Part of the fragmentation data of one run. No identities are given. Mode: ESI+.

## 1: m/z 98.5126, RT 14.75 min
mass/charge | intensity
:-: | :-:
74.942 | 3
78.002 | 4
86.007 | 8
86.065 | 3
87.005 | 100
88.004 | 19
89.003 | 3
90.948 | 6
95.013 | 6
96.010 | 73
97.010 | 29

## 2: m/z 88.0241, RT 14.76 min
mass/charge | intensity
:-: | :-:
78.000 | 29
82.999 | 11
86.007 | 100

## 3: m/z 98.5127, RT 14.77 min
mass/charge | intensity
:-: | :-:
78.000 | 7
86.009 | 7
87.005 | 100
87.080 | 2
88.003 | 5
88.023 | 2
90.948 | 8
95.012 | 8
96.009 | 87
97.010 | 10

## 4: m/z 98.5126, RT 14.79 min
mass/charge | intensity
:-: | :-:
78.000 | 8
82.998 | 2
86.007 | 8
87.006 | 100
88.006 | 2
90.948 | 3
95.013 | 8
96.010 | 80
97.010 | 8

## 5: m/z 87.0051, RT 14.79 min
mass/charge | intensity
:-: | :-:
76.940 | 33
87.006 | 100

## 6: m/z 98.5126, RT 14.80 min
mass/charge | intensity
:-: | :-:
77.003 | 2
78.000 | 6
86.008 | 9
87.005 | 100
90.948 | 7
95.013 | 3
96.010 | 98
97.010 | 5

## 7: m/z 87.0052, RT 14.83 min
mass/charge | intensity
:-: | :-:
80.016 | 25
85.008 | 9
87.006 | 100

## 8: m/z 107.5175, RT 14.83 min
mass/charge | intensity
:-: | :-:
77.003 | 20
77.021 | 6
86.008 | 100
87.003 | 13
89.940 | 6
90.009 | 7
93.020 | 20
95.012 | 44
96.010 | 37
98.013 | 6
98.927 | 7
98.946 | 4
101.910 | 7
104.019 | 14
104.040 | 8

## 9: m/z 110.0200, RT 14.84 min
mass/charge | intensity
:-: | :-:
78.000 | 12
86.008 | 9
87.005 | 100
90.949 | 2
95.013 | 8
96.010 | 69
97.011 | 4
98.015 | 12
99.013 | 42
99.948 | 3
105.015 | 8
108.019 | 4
110.019 | 3

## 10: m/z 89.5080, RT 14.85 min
mass/charge | intensity
:-: | :-:
78.000 | 5
86.008 | 13
87.005 | 100

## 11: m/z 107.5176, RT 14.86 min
mass/charge | intensity
:-: | :-:
77.002 | 15
84.016 | 12
86.008 | 100
87.006 | 32
88.936 | 8
93.025 | 17
95.012 | 71
96.009 | 27
97.005 | 8
97.953 | 19
98.015 | 22
98.071 | 6
99.011 | 8
99.950 | 7
101.027 | 12
104.018 | 20

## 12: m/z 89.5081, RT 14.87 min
mass/charge | intensity
:-: | :-:
78.000 | 10
86.008 | 8
87.005 | 100

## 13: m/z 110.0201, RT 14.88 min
mass/charge | intensity
:-: | :-:
78.000 | 9
86.008 | 7
87.005 | 100
90.948 | 3
95.013 | 6
96.010 | 70
97.010 | 4
98.015 | 9
99.014 | 37
99.949 | 3
105.016 | 6
108.019 | 4
110.021 | 3

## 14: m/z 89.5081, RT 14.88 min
mass/charge | intensity
:-: | :-:
78.000 | 6
86.007 | 8
87.005 | 100

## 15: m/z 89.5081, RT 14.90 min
mass/charge | intensity
:-: | :-:
78.000 | 9
86.007 | 10
87.005 | 100

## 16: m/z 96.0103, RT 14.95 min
mass/charge | intensity
:-: | :-:
78.000 | 7
85.009 | 2
86.007 | 18
87.006 | 100
90.949 | 6
96.010 | 61

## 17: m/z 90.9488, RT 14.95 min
mass/charge | intensity
:-: | :-:
78.001 | 8
81.940 | 4
87.006 | 100
88.006 | 7
88.026 | 3
90.948 | 8

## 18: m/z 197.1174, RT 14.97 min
mass/charge | intensity
:-: | :-:
90.948 | 29
100.942 | 22
108.957 | 14
128.950 | 13
129.999 | 17
130.997 | 18
132.959 | 17
135.945 | 20
150.969 | 19
155.972 | 42
156.981 | 15
158.003 | 11
158.961 | 23
166.980 | 12
169.004 | 12
173.986 | 100
176.976 | 28
195.126 | 14

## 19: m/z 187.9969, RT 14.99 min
mass/charge | intensity
:-: | :-:
90.945 | 28
91.957 | 23
113.964 | 23
114.975 | 39
118.939 | 24
118.967 | 43
119.949 | 30
119.975 | 49
125.962 | 18
128.947 | 19
129.971 | 21
131.975 | 23
136.952 | 54
153.954 | 27
163.938 | 86
164.984 | 22
177.980 | 22
181.951 | 100

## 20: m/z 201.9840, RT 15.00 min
mass/charge | intensity
:-: | :-:
90.948 | 45
114.972 | 77
115.978 | 37
117.933 | 18
118.942 | 52
128.949 | 92
135.946 | 42
136.951 | 39
141.957 | 17
146.963 | 47
153.954 | 17
158.963 | 100
159.949 | 18
159.968 | 31
176.968 | 36
177.954 | 41
177.982 | 27
195.967 | 48

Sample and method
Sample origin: Mus musculus
MS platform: maXis
Preparation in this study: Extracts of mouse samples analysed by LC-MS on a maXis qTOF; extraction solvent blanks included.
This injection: model: STAM; genotype: IgHEL transgenic
Project: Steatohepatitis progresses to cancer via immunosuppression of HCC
